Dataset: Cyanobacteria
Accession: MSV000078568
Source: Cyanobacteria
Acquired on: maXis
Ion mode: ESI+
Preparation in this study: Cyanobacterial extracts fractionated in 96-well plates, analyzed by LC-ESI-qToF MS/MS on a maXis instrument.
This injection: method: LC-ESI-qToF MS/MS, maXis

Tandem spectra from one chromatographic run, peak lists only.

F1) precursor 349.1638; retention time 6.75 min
Ion m/z = 311.211,347.220,235.139,201.092,135.087,205.111,323.889,149.094,317.208,191.104,310.011,291.170,313.226,302.194
RelativeIntensity = 100,92,83,72,66,64,64,62,60,59,58,56,56,55

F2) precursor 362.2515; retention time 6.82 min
Ion m/z = 235.170,286.315,234.113,194.084,293.214,225.953,360.248,163.085,301.219,273.165,287.302,359.214,119.054,217.128
RelativeIntensity = 100,88,84,80,79,69,65,63,63,60,60,60,58,57

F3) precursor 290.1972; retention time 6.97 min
Ion m/z = 286.312,273.215,287.316,165.099,205.017,246.929,201.075,265.033,169.924,201.120,243.203,266.148,149.055,247.036
RelativeIntensity = 100,97,91,72,62,61,58,58,57,52,52,52,51,51

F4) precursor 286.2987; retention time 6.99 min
Ion m/z = 284.331,266.122,220.930,209.876,217.114,46.998,91.051,213.097,284.292,105.069,269.108,265.110,268.302,251.908
RelativeIntensity = 100,29,28,27,26,25,25,25,25,25,24,22,22,22

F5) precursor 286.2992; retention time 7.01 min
Ion m/z = 284.332,220.935,284.294,119.090,175.105,113.132,201.162,269.915,113.059,238.942,190.988,197.090,103.046,237.127
RelativeIntensity = 100,51,34,21,21,20,20,20,20,20,19,19,18,18

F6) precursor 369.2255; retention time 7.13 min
Ion m/z = 367.226,258.285,246.092,334.367,270.959,325.356,282.919,267.195,292.700,343.870,333.356,158.981,327.823,352.180
RelativeIntensity = 100,93,84,78,74,70,67,64,64,63,62,60,60,60

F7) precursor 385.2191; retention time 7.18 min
Ion m/z = 339.192,340.197,257.151,298.188,367.229,341.200,217.123,311.198,297.187,293.088,174.842,181.081,204.077,378.237
RelativeIntensity = 100,27,26,23,22,14,12,12,12,10,10,10,10,9

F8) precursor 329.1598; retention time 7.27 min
Ion m/z = 217.048,235.209,263.164,283.204,327.233,129.068,217.198,194.125,327.193,201.126,202.981,153.094,50.014,319.219
RelativeIntensity = 100,79,73,70,58,57,56,46,46,44,39,33,31,31

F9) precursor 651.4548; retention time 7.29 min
Ion m/z = 337.235,235.131,338.240,263.162,149.095,236.133,194.125,339.244,193.121,264.170,195.128,123.042,237.136,334.228
RelativeIntensity = 100,31,26,10,6,5,5,5,4,4,4,4,3,2

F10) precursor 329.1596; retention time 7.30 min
Ion m/z = 217.050,119.086,178.078,286.316,145.104,281.188,105.071,137.063,137.140,168.092,185.104,213.051,117.064,294.975
RelativeIntensity = 100,86,75,63,63,55,45,45,44,44,44,44,43,43

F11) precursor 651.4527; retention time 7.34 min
Ion m/z = 337.235,235.131,338.237,263.164,319.227,339.245,649.418,135.080,220.941,476.825,304.138,249.145,176.025,226.953
RelativeIntensity = 100,46,27,22,15,15,11,11,10,10,9,9,9,9

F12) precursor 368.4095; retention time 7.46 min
Ion m/z = 236.092,256.301,330.170,165.125,247.875,293.180,350.270,363.152,196.122,259.310,362.201,201.084,305.142,229.081
RelativeIntensity = 100,90,88,82,81,78,78,78,76,76,76,75,75,71
